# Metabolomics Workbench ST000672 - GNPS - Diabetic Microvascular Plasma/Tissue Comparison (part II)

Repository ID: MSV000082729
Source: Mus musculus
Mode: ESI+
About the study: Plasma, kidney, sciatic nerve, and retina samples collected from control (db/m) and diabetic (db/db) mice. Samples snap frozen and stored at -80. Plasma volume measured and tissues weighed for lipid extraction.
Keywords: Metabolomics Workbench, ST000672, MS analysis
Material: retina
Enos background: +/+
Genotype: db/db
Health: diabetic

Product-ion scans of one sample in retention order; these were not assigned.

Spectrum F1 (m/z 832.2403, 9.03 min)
147.066 | 1; 184.072 | 3; 207.031 | 1; 221.084 | 4; 266.996 | 2; 281.051 | 7; 295.103 | 1; 341.019 | 3; 355.068 | 21; 400.992 | 1; 415.035 | 3; 429.089 | 3; 503.107 | 3; 577.135 | 2; 649.513 | 2; 832.237 | 100

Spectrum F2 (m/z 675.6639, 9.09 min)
360.352 | 20; 640.627 | 100; 675.665 | 10

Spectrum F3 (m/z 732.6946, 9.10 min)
88.113 | 13; 184.073 | 32; 547.329 | 3; 732.696 | 100

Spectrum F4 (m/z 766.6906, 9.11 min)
100.113 | 15; 102.129 | 9; 103.135 | 4; 184.072 | 21; 311.236 | 5; 341.312 | 4; 421.268 | 4; 577.521 | 12; 581.548 | 11; 623.503 | 4; 625.514 | 50; 651.536 | 100; 681.626 | 58; 707.493 | 13; 707.521 | 8; 731.574 | 6; 748.735 | 5; 749.514 | 31

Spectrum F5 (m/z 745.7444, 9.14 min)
88.073 | 2; 88.113 | 45; 184.074 | 5; 575.500 | 4; 630.533 | 4; 745.738 | 100

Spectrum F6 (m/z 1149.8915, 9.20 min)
1048.770 | 100; 1149.885 | 12

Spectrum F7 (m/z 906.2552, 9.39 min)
147.062 | 1; 207.028 | 1; 207.040 | 1; 221.085 | 3; 281.049 | 4; 295.105 | 1; 341.014 | 5; 355.070 | 10; 415.049 | 1; 429.088 | 14; 503.099 | 2; 651.143 | 1; 846.533 | 1; 906.256 | 100

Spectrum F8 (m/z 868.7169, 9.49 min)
74.098 | 3; 184.071 | 2; 521.443 | 1; 523.469 | 2; 549.477 | 2; 577.515 | 2; 595.489 | 1; 661.602 | 2; 683.578 | 2; 685.609 | 1; 705.687 | 2; 727.545 | 1; 751.526 | 2; 783.570 | 16; 786.564 | 2; 791.544 | 2; 808.477 | 1; 809.597 | 2; 810.599 | 13; 851.769 | 1; 865.743 | 1; 868.710 | 100

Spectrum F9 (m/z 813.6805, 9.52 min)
135.117 | 4; 149.132 | 5; 184.072 | 10; 197.080 | 87; 198.083 | 19; 237.111 | 8; 628.534 | 13; 714.556 | 5; 764.609 | 4; 778.616 | 13; 796.627 | 100

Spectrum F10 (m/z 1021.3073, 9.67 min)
59.062 | 3; 184.073 | 14; 970.706 | 2; 1018.451 | 1; 1021.301 | 100

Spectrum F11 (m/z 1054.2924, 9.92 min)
184.073 | 1; 221.086 | 3; 266.996 | 1; 281.050 | 5; 295.107 | 1; 341.023 | 2; 355.067 | 10; 369.124 | 1; 415.027 | 1; 429.089 | 4; 503.100 | 4; 973.716 | 4; 996.750 | 1; 1037.263 | 1; 1037.314 | 1; 1050.948 | 1; 1054.289 | 100

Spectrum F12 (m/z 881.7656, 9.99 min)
149.131 | 7; 163.148 | 4; 177.163 | 5; 197.080 | 92; 198.084 | 18; 203.182 | 4; 237.113 | 8; 696.516 | 4; 782.613 | 5; 846.681 | 8; 864.691 | 100

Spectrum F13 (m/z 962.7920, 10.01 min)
59.062 | 1; 100.114 | 1; 184.074 | 2; 875.731 | 1; 877.714 | 3; 902.462 | 1; 902.684 | 1; 927.773 | 2; 927.800 | 4; 945.757 | 10; 950.722 | 3; 962.795 | 100

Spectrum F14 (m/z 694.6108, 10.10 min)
579.533 | 100; 677.580 | 5; 694.613 | 21

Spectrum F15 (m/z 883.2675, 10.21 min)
577.804 | 2; 578.814 | 18; 579.821 | 19; 580.828 | 11; 581.834 | 4; 582.844 | 1; 599.518 | 1; 609.851 | 1; 610.870 | 11; 611.876 | 11; 612.890 | 5; 613.884 | 3; 698.528 | 1; 877.727 | 3; 883.279 | 100

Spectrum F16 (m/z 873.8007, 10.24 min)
551.503 | 8; 552.504 | 13; 573.486 | 21; 574.486 | 51; 575.500 | 55; 576.505 | 100; 577.516 | 19; 578.520 | 37; 599.501 | 42; 600.506 | 100; 601.516 | 11; 602.522 | 24; 838.735 | 7; 856.740 | 67

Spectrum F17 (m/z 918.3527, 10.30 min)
612.883 | 12; 613.888 | 76; 614.894 | 12; 918.346 | 100

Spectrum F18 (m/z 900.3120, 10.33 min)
313.270 | 5; 551.501 | 9; 552.502 | 17; 577.517 | 25; 578.522 | 47; 579.526 | 15; 595.846 | 23; 596.855 | 21; 597.859 | 7; 599.506 | 6; 600.505 | 11; 601.514 | 100; 603.531 | 46; 611.878 | 12; 612.885 | 17; 613.884 | 7; 625.518 | 13; 626.522 | 32; 627.527 | 11; 882.760 | 17; 883.762 | 20; 900.308 | 92

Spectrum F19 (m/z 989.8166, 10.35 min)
59.062 | 3; 88.114 | 32; 89.115 | 5; 904.745 | 37; 904.793 | 4; 907.771 | 2; 908.531 | 3; 929.645 | 2; 929.714 | 37; 930.695 | 5; 931.780 | 5; 954.595 | 3; 973.005 | 3; 989.820 | 100

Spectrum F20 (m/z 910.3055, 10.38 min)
604.829 | 1; 605.840 | 17; 606.844 | 22; 607.852 | 20; 608.859 | 16; 609.863 | 15; 610.873 | 10; 611.878 | 7; 612.884 | 3; 613.889 | 1; 910.299 | 100

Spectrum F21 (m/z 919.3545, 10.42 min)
612.885 | 9; 613.888 | 59; 614.892 | 73; 615.900 | 14; 916.413 | 3; 919.349 | 100

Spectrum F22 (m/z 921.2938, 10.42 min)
612.882 | 1; 613.890 | 3; 614.893 | 9; 615.897 | 14; 616.900 | 13; 632.854 | 1; 633.859 | 1; 918.354 | 1; 921.299 | 100

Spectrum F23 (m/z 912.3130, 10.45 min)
606.846 | 2; 607.850 | 20; 608.859 | 24; 609.864 | 22; 610.872 | 16; 611.876 | 11; 612.881 | 8; 613.893 | 3; 912.313 | 100

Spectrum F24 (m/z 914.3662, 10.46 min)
608.855 | 8; 609.866 | 90; 610.872 | 100; 611.877 | 80; 612.884 | 43; 613.889 | 19

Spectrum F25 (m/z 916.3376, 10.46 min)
610.869 | 6; 611.877 | 49; 612.884 | 45; 613.888 | 19; 614.893 | 2; 916.336 | 100

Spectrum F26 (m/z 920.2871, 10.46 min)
613.889 | 32; 614.894 | 85; 615.895 | 100; 616.899 | 4

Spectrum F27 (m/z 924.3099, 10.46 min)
311.237 | 1; 579.532 | 10; 614.892 | 1; 623.503 | 2; 635.865 | 1; 651.532 | 2; 907.768 | 1; 924.308 | 100

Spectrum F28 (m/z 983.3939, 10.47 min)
88.113 | 10; 100.116 | 1; 637.541 | 2; 638.564 | 1; 697.485 | 1; 923.297 | 8; 925.301 | 2; 955.782 | 4; 966.788 | 2; 983.396 | 100

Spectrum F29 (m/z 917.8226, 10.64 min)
59.064 | 2; 602.521 | 1; 604.539 | 2; 612.884 | 7; 613.890 | 15; 614.879 | 1; 617.533 | 1; 617.567 | 1; 618.557 | 3; 815.672 | 1; 822.466 | 2; 823.801 | 1; 827.648 | 1; 832.577 | 2; 852.512 | 2; 857.706 | 3; 899.728 | 1; 899.775 | 3; 900.814 | 1; 900.957 | 3; 907.777 | 2; 917.819 | 100

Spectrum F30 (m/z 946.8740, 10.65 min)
88.113 | 5; 184.073 | 11; 609.866 | 5; 610.877 | 8; 611.885 | 5; 612.881 | 4; 613.861 | 1; 613.900 | 2; 641.907 | 5; 641.931 | 6; 642.927 | 13; 643.929 | 15; 644.941 | 9; 823.764 | 1; 823.804 | 2; 825.794 | 2; 825.836 | 1; 845.749 | 2; 861.587 | 1; 888.746 | 2; 928.870 | 2; 946.868 | 100

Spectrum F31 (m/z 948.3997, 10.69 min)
184.075 | 2; 610.871 | 1; 611.878 | 9; 612.882 | 12; 613.885 | 4; 642.931 | 2; 643.929 | 24; 644.940 | 19; 645.948 | 8; 825.784 | 1; 825.817 | 1; 945.458 | 1; 948.390 | 100

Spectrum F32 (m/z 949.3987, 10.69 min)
612.885 | 15; 613.888 | 11; 644.939 | 34; 645.947 | 19; 825.821 | 1; 826.809 | 2; 930.896 | 1; 949.397 | 100

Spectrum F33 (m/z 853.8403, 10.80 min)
551.503 | 8; 552.504 | 17; 566.522 | 1; 579.534 | 12; 580.536 | 26; 780.754 | 2; 853.828 | 100

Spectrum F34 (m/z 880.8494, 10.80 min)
551.505 | 4; 577.518 | 20; 578.521 | 57; 579.527 | 100; 580.534 | 60; 581.538 | 55; 593.557 | 5; 605.547 | 13; 606.552 | 43; 607.557 | 63; 609.562 | 5

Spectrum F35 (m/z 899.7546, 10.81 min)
798.761 | 1; 798.788 | 3; 798.828 | 2; 882.590 | 2; 896.851 | 1; 899.746 | 100

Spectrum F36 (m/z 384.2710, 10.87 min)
57.074 | 2; 88.112 | 54; 89.063 | 4; 102.129 | 25; 158.113 | 10; 163.111 | 9; 165.091 | 4; 193.090 | 19; 219.188 | 2; 255.138 | 37; 283.178 | 5; 297.237 | 11; 318.977 | 8; 349.163 | 3; 349.329 | 9; 367.292 | 3; 367.318 | 42; 367.355 | 6; 384.267 | 100

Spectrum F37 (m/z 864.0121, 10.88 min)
184.074 | 6; 562.525 | 7; 563.542 | 32; 564.542 | 62; 566.581 | 4; 577.516 | 5; 577.537 | 5; 578.522 | 16; 579.545 | 9; 589.555 | 54; 590.560 | 100; 592.585 | 17; 761.574 | 8; 762.575 | 11; 762.605 | 13; 781.753 | 5; 846.792 | 29; 854.844 | 8

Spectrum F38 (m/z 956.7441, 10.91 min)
655.565 | 5; 871.771 | 100; 956.748 | 81

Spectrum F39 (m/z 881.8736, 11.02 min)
579.533 | 52; 580.536 | 100; 593.551 | 5; 594.553 | 10; 607.562 | 16; 608.568 | 41; 808.787 | 5

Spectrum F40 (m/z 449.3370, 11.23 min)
59.063 | 51; 102.128 | 3; 449.340 | 100

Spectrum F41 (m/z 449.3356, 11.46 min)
59.063 | 49; 102.129 | 2; 449.338 | 100

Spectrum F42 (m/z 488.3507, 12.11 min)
88.113 | 19; 102.129 | 7; 133.087 | 7; 165.093 | 7; 209.115 | 6; 233.190 | 6; 277.217 | 19; 359.207 | 46; 453.358 | 7; 471.331 | 100

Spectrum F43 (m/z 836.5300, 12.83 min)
184.073 | 8; 651.532 | 76; 695.502 | 16; 836.533 | 100

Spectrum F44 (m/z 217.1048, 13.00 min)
54.989 | 2; 98.976 | 33; 111.045 | 2; 116.144 | 5; 135.004 | 3; 155.070 | 4; 157.017 | 13; 157.133 | 2; 158.012 | 14; 173.079 | 2; 175.981 | 2; 200.105 | 2; 217.104 | 100

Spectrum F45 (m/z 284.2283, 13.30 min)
88.113 | 100; 102.131 | 5; 114.962 | 6; 155.081 | 4; 197.127 | 9; 199.180 | 11; 224.091 | 5; 225.122 | 6; 239.147 | 14; 242.147 | 6; 249.184 | 5; 266.185 | 4; 267.142 | 22; 267.189 | 9; 284.232 | 51

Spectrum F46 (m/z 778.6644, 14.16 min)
116.144 | 6; 221.048 | 18; 237.043 | 6; 461.292 | 7; 473.328 | 26; 489.325 | 4; 491.336 | 6; 637.551 | 7; 725.607 | 11; 743.621 | 100; 761.631 | 16

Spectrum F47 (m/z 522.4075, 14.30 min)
88.113 | 5; 132.138 | 100; 522.412 | 19

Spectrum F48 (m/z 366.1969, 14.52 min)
88.113 | 52; 201.046 | 11; 279.093 | 100; 366.198 | 36

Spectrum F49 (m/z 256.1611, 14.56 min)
59.052 | 6; 84.082 | 8; 85.041 | 8; 88.114 | 7; 89.061 | 8; 105.034 | 24; 113.951 | 14; 127.087 | 29; 133.086 | 11; 154.977 | 20; 163.075 | 67; 195.954 | 14; 196.003 | 5; 197.092 | 4; 214.155 | 18; 215.036 | 4; 239.145 | 100

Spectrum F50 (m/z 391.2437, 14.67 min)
149.023 | 100; 167.034 | 12; 279.159 | 7

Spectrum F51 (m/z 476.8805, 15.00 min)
88.114 | 35; 254.894 | 57; 263.019 | 55; 263.094 | 33; 269.036 | 53; 296.904 | 44; 307.088 | 36; 345.111 | 48; 348.000 | 38; 356.937 | 100; 372.942 | 53; 391.926 | 47; 398.958 | 75; 416.910 | 87; 416.964 | 73; 416.982 | 45; 417.008 | 31; 417.057 | 42; 432.968 | 43; 458.901 | 88; 459.275 | 73; 476.886 | 37

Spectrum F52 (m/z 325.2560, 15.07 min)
88.113 | 100; 208.168 | 6; 223.108 | 8; 224.110 | 6; 238.155 | 19; 242.184 | 12; 264.990 | 8; 266.186 | 4; 283.173 | 4; 308.174 | 4; 308.258 | 7; 325.260 | 77

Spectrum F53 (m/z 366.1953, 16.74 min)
88.113 | 55; 201.047 | 12; 279.093 | 100; 366.199 | 34

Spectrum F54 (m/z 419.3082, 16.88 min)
57.074 | 7; 71.087 | 16; 85.104 | 10; 88.113 | 21; 89.119 | 5; 127.149 | 11; 149.023 | 100; 167.035 | 9; 211.092 | 5; 257.001 | 11; 275.165 | 12; 280.918 | 8; 293.171 | 11; 298.942 | 7; 314.963 | 18; 340.939 | 17; 358.910 | 7; 358.952 | 26; 359.001 | 8; 359.159 | 6; 384.325 | 10; 402.344 | 18

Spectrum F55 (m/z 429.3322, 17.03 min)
88.114 | 29; 89.116 | 9; 102.130 | 35; 103.131 | 11; 165.092 | 13; 256.061 | 4; 272.163 | 6; 308.951 | 4; 309.176 | 6; 321.216 | 5; 346.989 | 5; 368.956 | 4; 368.989 | 11; 369.199 | 6; 371.156 | 7; 371.173 | 8; 376.921 | 5; 383.330 | 100; 384.999 | 4; 394.375 | 5; 411.229 | 10; 412.214 | 5

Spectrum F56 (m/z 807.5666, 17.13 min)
184.073 | 12; 185.075 | 1; 414.270 | 1; 415.274 | 1; 416.296 | 1; 722.474 | 3; 744.466 | 4; 807.572 | 100

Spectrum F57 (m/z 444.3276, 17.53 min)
88.112 | 7; 102.130 | 11; 133.087 | 4; 139.109 | 10; 165.091 | 6; 177.117 | 4; 185.117 | 69; 203.129 | 3; 209.117 | 6; 233.188 | 4; 297.245 | 8; 315.179 | 35; 315.253 | 13; 324.233 | 5; 427.305 | 61; 427.377 | 82; 444.333 | 100

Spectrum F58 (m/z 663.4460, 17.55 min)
102.128 | 2; 327.083 | 1; 383.141 | 2; 439.204 | 9; 495.263 | 23; 551.325 | 22; 562.399 | 7; 576.417 | 11; 603.251 | 2; 607.389 | 29; 663.450 | 100

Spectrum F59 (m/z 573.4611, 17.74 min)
59.063 | 18; 88.115 | 2; 413.262 | 1; 415.270 | 3; 453.189 | 2; 513.176 | 1; 573.465 | 100

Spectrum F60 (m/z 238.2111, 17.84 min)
88.114 | 100; 89.116 | 4; 238.212 | 18

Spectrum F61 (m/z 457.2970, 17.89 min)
59.063 | 4; 88.114 | 29; 128.955 | 4; 164.923 | 5; 173.045 | 5; 238.917 | 4; 278.850 | 6; 285.173 | 8; 316.847 | 4; 336.898 | 5; 370.211 | 11; 370.249 | 4; 374.181 | 4; 396.860 | 8; 396.905 | 6; 396.947 | 25; 397.200 | 3; 397.294 | 18; 422.284 | 6; 440.210 | 5; 440.283 | 7; 457.299 | 100

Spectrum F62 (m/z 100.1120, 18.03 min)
55.057 | 100; 83.087 | 81; 100.114 | 91

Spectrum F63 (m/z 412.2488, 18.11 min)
83.087 | 5; 88.114 | 18; 100.113 | 55; 102.129 | 2; 291.970 | 3; 325.284 | 8; 351.991 | 3; 412.251 | 100
